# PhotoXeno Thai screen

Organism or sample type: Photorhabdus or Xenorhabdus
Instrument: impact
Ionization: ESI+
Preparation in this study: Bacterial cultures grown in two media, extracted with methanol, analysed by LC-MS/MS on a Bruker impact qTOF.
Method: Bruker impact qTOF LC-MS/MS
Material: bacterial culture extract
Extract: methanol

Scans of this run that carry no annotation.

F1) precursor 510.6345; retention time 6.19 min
133.0853 100
177.1124 44
283.1740 11
221.1379 10
327.2019 9
415.2534 9
239.1489 9
113.0585 8
195.1228 7
371.2272 7
134.0883 7
131.0696 5
124.0796 5
375.2027 5
503.3072 5
287.1499 5
199.1251 5
175.0958 5
459.2775 5
445.9621 5
302.1402 4
155.0979 4

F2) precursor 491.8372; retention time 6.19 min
491.8361 100
185.1280 45
133.0853 24
284.1965 18
147.1121 17
388.2549 12
134.0263 10
131.1177 10
177.1106 9
487.3253 8
258.1462 8
256.1996 8
275.1726 7
257.1642 7
383.2642 7
242.1505 6
129.1018 6
186.1320 6
171.1115 6
166.0858 6
113.0586 6
185.1630 5

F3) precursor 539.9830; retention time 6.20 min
133.0851 100
177.1123 38
539.9807 10
221.1386 8
283.1747 8
131.0703 8
239.1493 7
134.0890 7
327.2020 6
415.2542 6
113.0588 6
175.0967 6
243.1228 6
155.0703 5
371.2279 5
195.1231 5
111.0427 5
137.0593 5
178.1161 4
199.0969 4
102.0660 4
503.3068 4

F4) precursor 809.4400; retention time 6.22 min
809.4404 100
133.0855 74
177.1122 30
221.1376 8
806.9610 7
131.0685 7
134.0883 6
155.0689 6
265.1643 5
283.1753 4
175.0961 4
95.0477 4
807.4659 4
481.2623 4
798.4506 4
219.1217 3
199.0962 3
327.2022 3
415.2549 3
375.2022 3
419.2277 3
525.2900 3

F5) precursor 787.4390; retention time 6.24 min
133.0849 100
787.4320 69
177.1125 58
131.0704 21
221.1408 16
283.1749 14
155.0719 12
327.2025 11
419.2260 11
331.1749 10
415.2572 9
305.1590 9
784.9518 9
437.2331 8
99.0425 8
117.0884 8
481.2655 7
175.0953 7
265.1638 6
134.0883 6
459.2831 6
137.0587 6

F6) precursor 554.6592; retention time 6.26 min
133.0852 100
177.1120 42
554.6595 20
221.1383 12
155.0985 8
283.1750 8
113.0591 8
131.0694 7
239.1497 7
371.2279 6
134.0888 5
195.1230 5
327.2018 5
157.0855 5
95.0477 5
175.0962 5
199.0963 4
178.1154 4
459.2819 4
287.1482 4
155.0701 4
503.3045 4

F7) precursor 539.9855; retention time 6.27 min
133.0854 100
177.1122 41
221.1382 13
539.9855 11
327.2004 9
239.1489 8
283.1750 8
155.0985 8
195.1223 7
415.2524 7
131.0710 7
503.3056 6
113.0590 6
155.0702 6
371.2284 5
134.0881 5
459.2801 5
287.1487 5
265.1631 4
178.1159 4
309.1919 4
199.1267 4

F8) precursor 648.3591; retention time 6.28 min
133.0851 100
648.3616 69
177.1120 63
155.0983 28
102.0664 28
221.1390 22
124.0797 17
199.1259 17
265.1649 13
146.0942 13
134.0882 7
131.0698 7
243.1510 6
117.0902 6
175.0972 6
166.0900 5
188.1026 5
144.0762 5
168.1071 4
645.8818 4
111.0718 4
210.1156 3

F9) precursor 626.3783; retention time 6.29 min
133.0847 100
177.1117 51
221.1379 31
155.0988 26
102.0662 21
199.1262 19
124.0792 18
146.0932 16
576.6426 15
243.1520 14
144.0771 12
605.9956 11
117.0892 10
134.0874 9
131.0687 8
569.3138 8
166.0901 8
622.0075 7
168.1071 7
623.9851 6
606.3328 6
175.0965 5

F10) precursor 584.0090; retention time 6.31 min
133.0851 100
177.1120 42
221.1390 9
131.0691 8
481.2616 7
95.0471 7
134.0890 7
265.1664 7
113.0582 7
283.1750 6
155.0703 6
102.0652 6
175.0961 6
155.0988 6
459.2802 5
166.0902 5
569.3159 5
239.1493 5
415.2529 5
327.2018 5
243.1219 5
503.3049 5

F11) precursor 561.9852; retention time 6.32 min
133.0854 100
177.1124 40
481.2617 14
221.1378 12
295.0921 11
239.1497 11
560.2946 10
327.2028 9
437.2443 9
558.2897 9
166.0912 8
131.0697 7
146.0921 7
415.2560 7
283.1754 7
134.0902 6
188.1035 6
95.0481 6
559.3033 6
210.1170 6
309.1925 6
155.0979 5

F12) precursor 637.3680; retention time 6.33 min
635.3455 100
635.6777 80
133.0852 29
591.6546 17
177.1119 14
591.3155 13
103.0379 10
221.1379 9
633.3405 9
634.0107 9
188.1033 8
633.6743 8
481.2584 7
591.9888 7
569.3113 6
606.3413 6
166.0897 5
613.3407 5
349.1841 5
592.3218 5
525.2847 5
265.1653 5

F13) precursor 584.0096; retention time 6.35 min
133.0851 100
177.1119 44
584.0119 20
221.1387 14
327.2021 8
131.0691 7
239.1492 7
134.0890 6
415.2531 6
283.1764 6
178.1160 6
265.1637 6
459.2808 6
155.0991 6
155.0697 6
175.0963 5
371.2265 5
113.0592 4
219.1233 4
102.0667 4
99.0437 4
157.0851 4

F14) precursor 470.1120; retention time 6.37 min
239.1063 100
254.1302 99
134.0262 88
286.1022 43
133.0853 39
243.0472 28
165.9989 26
144.0761 26
317.0659 23
285.0946 22
255.1344 21
229.0860 19
102.0662 19
177.1126 17
271.1328 17
148.9715 16
105.0322 15
240.1096 15
124.0797 14
467.2498 11
123.0434 8
166.0899 8

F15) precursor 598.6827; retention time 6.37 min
311.1250 100
312.1283 19
133.0853 18
177.1121 9
329.1363 3

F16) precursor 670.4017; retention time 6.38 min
378.2380 100
213.1599 89
133.0852 72
177.1122 43
185.1653 37
155.0993 26
221.1378 25
379.2392 22
279.1697 19
214.1626 16
199.1249 15
166.0867 14
320.1876 11
452.1844 11
146.0922 10
243.1512 10
186.1694 10
124.0808 9
102.0663 8
385.0911 7
117.0896 7
271.1321 7

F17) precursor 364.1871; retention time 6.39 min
105.0321 100
151.0387 71
229.0864 62
271.1332 48
123.0434 27
131.1169 18
364.1870 15
346.2039 14
102.0539 14
179.0688 11
230.0901 10
114.0900 10
106.0355 7
137.0228 7
272.1329 6
183.0793 6
153.0425 6
157.1325 5
206.0819 5
98.0947 5
152.0430 5
207.0855 5

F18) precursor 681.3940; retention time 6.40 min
392.2544 100
106.0639 31
393.2580 25
271.1657 14
244.1332 13
132.1005 8
133.0855 5
107.0677 4
287.1971 4
156.1012 4
391.1153 4
225.1590 4
166.0891 4
216.1371 4
134.0268 3
245.1369 3
394.2624 3

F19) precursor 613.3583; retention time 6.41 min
133.0851 100
177.1121 42
323.1942 23
221.1367 13
326.1723 10
613.3624 10
327.0994 8
131.0687 8
283.1752 7
459.2797 6
265.1644 6
329.1364 6
239.1479 6
175.0962 5
415.2525 5
327.1997 5
124.0798 5
195.1245 5
134.0878 5
503.3051 5
178.1145 4
243.1512 4

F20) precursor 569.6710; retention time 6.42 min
133.0853 100
320.1895 97
177.1120 85
271.1323 46
221.1369 36
281.0799 27
155.0971 27
124.0799 26
285.0942 26
146.0929 25
321.1917 22
199.1275 21
229.0922 19
160.0430 18
173.0210 18
452.1831 18
285.1449 18
283.0840 17
326.1746 17
374.2868 17
134.0876 17
469.9591 16

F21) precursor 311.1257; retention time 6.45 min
299.0793 100
281.0696 89
105.0324 48
269.0688 41
270.0744 38
256.0612 35
291.2061 35
254.0587 34
268.0587 28
133.0765 27
238.0499 23
299.1105 20
106.0660 19
271.0825 18
123.0437 18
298.0735 18
300.0838 17
270.1470 16
235.1435 16
189.1425 15
280.0566 15
195.0909 15

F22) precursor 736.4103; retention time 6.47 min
736.4127 100
133.0849 80
177.1122 46
452.1849 33
221.1376 25
155.0984 22
124.0791 14
199.1251 13
452.6855 12
271.1325 11
265.1646 11
102.0667 11
166.0883 10
733.9327 9
146.0930 9
243.1523 8
445.9623 7
444.1989 6
444.6960 6
734.4338 6
144.0771 6
168.1073 6

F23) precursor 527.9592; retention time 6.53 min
527.9572 100
133.0852 57
144.0760 28
177.1124 27
166.0901 27
302.1390 24
188.1033 22
155.0983 16
102.0662 15
221.1387 14
124.0796 14
232.1294 13
210.1165 12
254.1416 11
146.0928 10
199.1247 9
525.9512 9
243.1508 8
526.2946 8
131.0485 6
168.1068 6
520.6323 5

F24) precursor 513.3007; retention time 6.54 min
133.0854 100
177.1118 66
166.0905 63
144.0763 49
124.0797 44
188.1029 43
221.1381 42
102.0656 34
210.1160 30
229.0637 24
155.0984 24
146.0941 24
254.1420 19
199.1264 19
232.1291 17
168.1080 13
243.1498 12
432.0696 11
265.1652 10
173.0211 8
131.0687 7
276.1571 7

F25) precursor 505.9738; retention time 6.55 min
133.0849 100
177.1119 64
155.0988 45
124.0797 42
221.1382 40
102.0666 36
199.1251 31
146.0928 21
372.0654 20
243.1510 20
133.0638 18
504.1227 13
373.0713 12
299.1612 12
168.1073 11
265.1650 11
354.0558 9
173.0218 7
203.9865 7
134.0883 7
503.1457 6
390.0729 6

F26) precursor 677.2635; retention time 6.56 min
134.0263 100
131.0487 44
300.1049 36
209.1284 36
133.0855 20
526.2372 19
107.0478 17
164.1077 15
303.0841 14
153.0362 13
677.2651 12
357.1815 10
149.0593 10
258.0953 9
125.0407 7
136.0619 7
136.0742 7
253.1183 7
527.2410 7
301.1092 6
135.0285 6
210.1319 6

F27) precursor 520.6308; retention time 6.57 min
133.0853 100
177.1122 63
155.0982 48
124.0797 36
102.0664 34
221.1389 31
199.1255 30
146.0931 19
265.1647 14
243.1511 13
168.1072 10
134.0887 7
117.0900 5
131.0695 4
175.0965 4
190.1215 4
111.0719 4
309.1911 3

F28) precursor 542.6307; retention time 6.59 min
133.0853 100
177.1124 62
166.0902 50
144.0763 45
188.1033 40
124.0799 27
221.1387 26
210.1167 25
155.0984 25
542.6328 24
232.1290 22
146.0932 22
199.1252 19
102.0663 17
243.1499 15
254.1426 14
265.1650 12
276.1559 10
168.1064 9
301.8426 8
134.0881 7
117.0901 6

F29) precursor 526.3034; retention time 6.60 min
302.1379 100
133.0854 80
177.1107 59
188.1034 42
124.0804 38
102.0657 35
260.1274 35
155.0995 31
209.1287 31
221.1367 29
144.0772 26
146.0944 24
166.0886 23
227.0681 23
199.1249 22
131.0490 19
321.1436 17
210.1165 17
243.1519 17
284.1331 16
357.1798 14
239.1266 13

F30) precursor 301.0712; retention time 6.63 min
98.9828 100
301.0704 22
268.0367 14
240.0416 11
257.0436 5
184.0519 4
286.0476 4

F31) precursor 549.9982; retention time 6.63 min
133.0853 100
177.1121 64
155.0984 41
221.1387 36
124.0794 34
102.0663 30
199.1252 30
146.0930 20
243.1517 19
265.1646 15
168.1068 10
309.1922 6
117.0901 5
111.0714 5
134.0886 4
166.0898 4
175.0967 4
131.0695 4
188.1035 4
144.0769 4
178.1155 3
287.1768 3

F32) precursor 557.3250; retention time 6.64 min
133.0851 100
177.1118 62
144.0765 47
166.0900 46
188.1029 46
124.0797 36
210.1162 33
221.1385 30
146.0928 27
155.0977 26
102.0660 26
232.1300 23
199.1250 15
243.1505 15
265.1642 14
254.1416 13
276.1555 11
134.0883 9
131.0694 7
168.1071 7
287.1706 7
301.8421 7

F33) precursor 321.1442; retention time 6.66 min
195.0033 100
321.1439 82
115.0360 39
105.0691 22
152.9457 17
136.9296 15
129.1006 12
176.9942 9
240.1353 9
131.0490 9
144.0798 9
162.9730 9
188.9212 8
136.0759 8
211.1223 8
266.0794 8
134.0943 7
175.1221 7
100.0377 7
197.0097 7
95.0849 7
110.0685 7

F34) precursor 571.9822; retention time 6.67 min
133.0851 100
177.1120 66
166.0900 53
571.9861 46
144.0762 45
188.1031 44
221.1386 34
124.0797 34
232.1295 28
102.0659 26
199.1258 25
210.1163 25
146.0929 20
155.0983 19
168.1068 15
254.1418 15
243.1507 14
265.1636 10
276.1550 9
117.0900 8
298.1698 8
570.3315 7

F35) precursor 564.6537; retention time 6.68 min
133.0851 100
177.1121 80
155.0982 45
221.1382 40
124.0798 34
199.1254 33
102.0661 32
146.0931 29
243.1517 19
265.1646 16
168.1072 10
131.0694 7
111.0716 6
166.0895 6
309.1905 6
134.0891 5
117.0902 5
190.1195 5
287.1789 4
178.1162 4
188.1029 3
175.0958 3

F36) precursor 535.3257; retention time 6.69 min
133.0854 100
177.1130 71
124.0803 62
146.0930 59
221.1386 50
268.1337 41
168.1077 33
155.0962 27
254.1432 22
160.0405 22
266.0799 21
532.9795 21
175.0948 20
107.0467 20
242.1490 18
199.1259 18
271.1336 18
102.0676 17
166.0854 16
144.0774 15
251.0472 15
265.1638 14

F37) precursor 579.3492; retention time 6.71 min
133.0850 100
177.1123 75
221.1381 45
155.0983 44
199.1252 33
102.0662 30
124.0796 29
146.0928 25
243.1517 21
265.1643 17
168.1061 9
309.1909 7
131.0695 6
117.0902 6
190.1197 5
166.0904 4
287.1763 4
111.0711 4
210.1159 4
353.2161 4
178.1161 4
134.0884 4

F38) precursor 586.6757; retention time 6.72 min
133.0848 100
177.1122 73
166.0902 48
221.1381 35
144.0763 34
188.1035 31
124.0793 29
210.1162 21
146.0927 20
155.0984 20
199.1245 18
102.0659 18
243.1499 16
254.1429 15
232.1295 14
265.1662 11
131.0696 8
331.1922 7
178.1137 7
117.0892 7
168.1070 7
298.1689 6

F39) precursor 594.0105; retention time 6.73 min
133.0850 100
177.1120 68
155.0985 42
221.1383 40
199.1250 35
124.0798 33
102.0662 29
146.0928 25
243.1518 23
265.1643 20
168.1071 11
117.0900 8
309.1911 7
144.0763 7
166.0898 6
188.1028 6
131.0692 6
134.0882 6
287.1763 6
190.1206 5
175.0967 5
232.1295 5

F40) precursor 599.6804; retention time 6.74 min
133.0853 100
177.1121 69
166.0901 51
144.0760 39
124.0796 34
188.1034 34
221.1388 31
155.0975 29
232.1291 26
102.0661 26
210.1163 25
199.1253 23
243.1506 22
146.0932 19
254.1423 19
265.1643 16
287.1693 11
276.1559 10
117.0897 10
599.6865 8
190.1208 8
134.0879 8

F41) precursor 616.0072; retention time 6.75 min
616.0099 100
133.0851 53
177.1121 30
166.0902 28
144.0764 26
188.1037 20
210.1164 17
232.1297 14
221.1386 14
102.0662 13
124.0799 13
254.1418 12
155.0980 11
199.1246 11
146.0924 11
614.3547 11
276.1562 10
243.1515 7
265.1646 6
117.0901 5
131.0698 5
407.1256 4

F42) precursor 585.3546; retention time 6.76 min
133.0855 100
177.1117 69
102.0668 41
221.1394 39
124.0795 34
166.0895 31
155.0980 29
146.0938 27
188.1052 21
210.1175 20
144.0753 19
168.1082 18
103.0375 18
145.0728 16
199.1261 14
254.1445 14
123.0578 14
301.8429 12
265.1634 11
243.1507 10
287.1709 9
232.1296 8

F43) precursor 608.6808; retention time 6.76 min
133.0852 100
177.1124 66
155.0985 41
221.1384 39
199.1253 37
124.0797 32
102.0661 29
146.0929 22
265.1649 20
243.1520 20
188.1031 9
168.1071 8
309.1894 8
117.0897 7
131.0703 7
166.0899 6
175.0958 5
210.1161 5
287.1778 5
190.1201 5
134.0886 4
178.1153 4

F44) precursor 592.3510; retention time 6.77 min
133.0851 100
177.1117 65
221.1384 47
155.0989 43
124.0796 35
199.1250 27
146.0936 26
102.0662 23
243.1510 23
265.1644 20
131.0700 9
175.0957 9
168.1052 9
309.1895 8
117.0908 8
134.0887 7
190.1203 6
178.1152 6
144.0750 6
130.0633 5
232.1300 4
188.1029 4

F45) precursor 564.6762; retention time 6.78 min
133.0855 100
177.1122 62
199.1252 40
124.0810 39
407.1264 31
130.0643 31
265.1650 27
160.0437 24
155.0996 23
221.1375 22
102.0675 22
188.1046 16
144.0756 16
210.1162 16
243.1529 15
161.1182 13
168.1084 13
111.0733 12
301.8451 11
408.1311 10
492.5106 10
134.0267 9

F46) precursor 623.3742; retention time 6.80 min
133.0853 100
177.1123 68
155.0985 44
221.1388 41
124.0798 36
102.0660 36
199.1249 32
146.0931 25
243.1515 22
265.1650 19
168.1072 9
309.1907 9
190.1208 8
131.0694 7
166.0901 7
287.1779 6
134.0880 6
117.0898 6
111.0711 6
188.1033 5
210.1160 5
175.0964 5

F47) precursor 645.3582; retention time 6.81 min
645.3604 100
133.0852 61
177.1122 37
166.0903 31
144.0762 31
188.1031 30
221.1391 17
232.1293 17
124.0801 15
210.1165 15
102.0662 14
643.7070 13
155.0981 12
254.1422 12
146.0935 11
199.1263 11
243.1501 9
276.1561 7
117.0897 7
265.1646 7
168.1066 6
298.1688 5

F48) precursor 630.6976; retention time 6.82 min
133.0849 100
177.1121 76
166.0895 47
144.0755 42
188.1031 37
221.1388 33
232.1290 29
210.1162 26
102.0660 26
124.0797 25
369.0951 25
146.0939 23
243.1506 22
254.1425 22
155.0991 20
265.1658 18
199.1248 17
276.1559 11
168.1071 11
117.0896 10
629.0318 9
287.1693 8

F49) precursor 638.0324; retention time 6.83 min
133.0851 100
177.1122 70
221.1382 40
155.0986 39
199.1253 33
124.0796 32
146.0929 29
102.0662 27
243.1515 21
265.1647 20
168.1071 10
309.1916 9
166.0899 8
210.1157 8
144.0761 7
190.1200 7
188.1028 7
117.0898 7
131.0699 7
232.1288 6
287.1780 5
175.0967 5

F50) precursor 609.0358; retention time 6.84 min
133.0847 100
177.1123 79
221.1388 34
124.0807 31
265.1656 30
146.0938 30
144.0757 28
199.1263 23
155.0968 22
243.1509 20
102.0666 18
166.0906 17
168.1074 12
409.1259 12
130.0650 12
123.0590 12
210.1165 11
219.1225 11
188.1027 10
606.0010 10
254.1441 9
134.0880 9

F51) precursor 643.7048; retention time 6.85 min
133.0852 100
177.1125 60
144.0762 44
166.0896 32
188.1037 31
221.1387 28
155.0980 24
124.0798 21
199.1254 20
210.1165 20
102.0662 20
232.1300 18
146.0923 17
243.1523 17
254.1437 13
265.1645 11
276.1571 11
301.8428 10
117.0896 10
168.1054 8
190.1208 8
287.1734 8

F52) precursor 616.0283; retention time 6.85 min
133.0847 100
177.1122 61
124.0796 44
102.0672 34
188.1042 26
221.1362 19
146.0948 19
189.1002 17
167.0849 15
166.0882 15
117.0904 13
265.1640 13
232.1313 13
199.1234 11
375.2335 11
144.0764 11
155.0977 11
103.0369 10
190.1197 10
271.1298 10
276.1568 9
298.1714 9

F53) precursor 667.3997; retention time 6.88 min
133.0849 100
177.1120 73
221.1385 42
155.0984 39
102.0662 27
124.0798 27
199.1253 26
243.1520 23
146.0932 21
265.1645 19
168.1065 13
309.1909 8
117.0899 8
188.1037 8
144.0761 8
131.0692 8
287.1781 7
134.0884 7
175.0960 5
210.1156 5
178.1145 5
166.0893 5

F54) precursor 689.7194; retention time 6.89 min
689.7208 100
133.0853 57
177.1122 39
166.0902 31
188.1032 28
144.0761 21
221.1380 20
210.1167 16
146.0934 12
232.1299 12
687.7371 12
102.0657 12
124.0800 11
688.0679 10
199.1249 9
254.1446 9
276.1561 9
155.0988 9
243.1524 8
168.1065 7
265.1633 7
117.0897 6

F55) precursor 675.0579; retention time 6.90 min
133.0853 100
177.1121 65
188.1031 40
144.0760 39
166.0899 33
221.1393 30
232.1290 29
199.1254 29
254.1431 24
210.1162 23
124.0797 21
155.0991 20
102.0655 19
146.0932 17
243.1516 17
392.2532 15
117.0898 13
276.1558 12
168.1066 12
131.0702 11
265.1644 11
309.1895 9

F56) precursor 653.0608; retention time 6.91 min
133.0849 100
177.1119 71
221.1385 30
243.1519 28
155.0983 27
124.0800 25
146.0926 24
199.1255 21
265.1658 20
102.0661 20
113.0576 9
123.0609 9
168.1062 8
188.1035 8
167.0861 8
117.0898 8
131.0677 8
651.3547 7
166.0923 7
234.1457 5
309.1895 5
276.1541 5

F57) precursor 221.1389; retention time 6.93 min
137.0218 100
134.9554 59
149.0708 52
191.0851 51
153.0683 36
118.9223 31
192.0902 31
155.0838 31
203.0818 28
219.0079 27
179.0813 27
167.0822 26
138.0256 24
149.1080 24
103.0533 24
115.0525 21
127.0371 21
104.0474 21
152.0599 20
193.0210 20
98.0587 19
121.0734 19

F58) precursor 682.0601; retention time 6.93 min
133.0852 100
177.1123 73
221.1384 45
155.0984 32
199.1248 31
124.0802 27
102.0664 25
146.0928 23
243.1516 22
265.1647 20
168.1069 12
188.1034 11
117.0895 10
309.1917 9
287.1771 9
166.0902 8
175.0968 8
190.1196 6
392.2548 5
232.1311 5
144.0783 5
178.1156 5

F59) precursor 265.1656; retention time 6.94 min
227.0708 100
181.0650 95
199.0756 63
153.0692 53
209.0597 37
152.0618 33
143.0847 12
225.0894 11
128.0599 11
171.0796 11
182.0702 11
115.0530 8
228.0726 8
129.0696 7
224.0842 7
154.0710 6
200.0785 6
207.0804 5
105.0320 5
179.0845 4
183.1002 4
210.0638 4

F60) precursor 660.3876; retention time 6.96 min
133.0848 100
124.0800 80
102.0658 71
144.0759 55
495.2643 43
131.0487 42
177.1121 38
209.1281 32
595.3287 28
134.0258 27
146.0935 27
551.3254 27
439.2054 25
225.0926 23
383.6989 19
607.3823 18
157.0621 18
160.0439 18
221.1381 17
134.0904 15
165.0828 15
188.1021 15

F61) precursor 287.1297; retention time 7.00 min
287.1287 100
285.1475 83
121.0637 66
105.0324 23
120.0440 16
225.0909 15
122.0676 11
284.0911 10
205.0828 10
211.1459 10
227.0719 8
179.0706 7
207.1184 6
211.0747 6
285.2787 5
213.0544 5
101.0015 5
268.1364 5
137.0610 5
269.1349 4
105.0699 4
183.0816 4

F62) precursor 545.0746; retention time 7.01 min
133.0851 100
177.1120 60
124.0796 45
155.0983 37
102.0664 35
221.1381 33
146.0933 33
199.1252 29
243.1518 17
265.1644 13
168.1071 13
190.1193 8
309.1914 7
134.0885 6
117.0896 6
111.0714 5
188.1037 5
166.0896 5
131.0694 5
144.0755 5
175.0962 4
178.1164 4

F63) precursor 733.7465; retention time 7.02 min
133.0850 100
177.1118 68
466.1586 51
733.7471 51
166.0896 49
144.0766 40
210.1169 35
124.0796 33
221.1378 28
232.1285 27
188.1028 26
146.0938 22
102.0656 20
254.1426 19
155.0977 17
168.1073 16
199.1246 16
265.1681 14
467.1593 12
731.7567 12
301.8427 11
287.1680 11
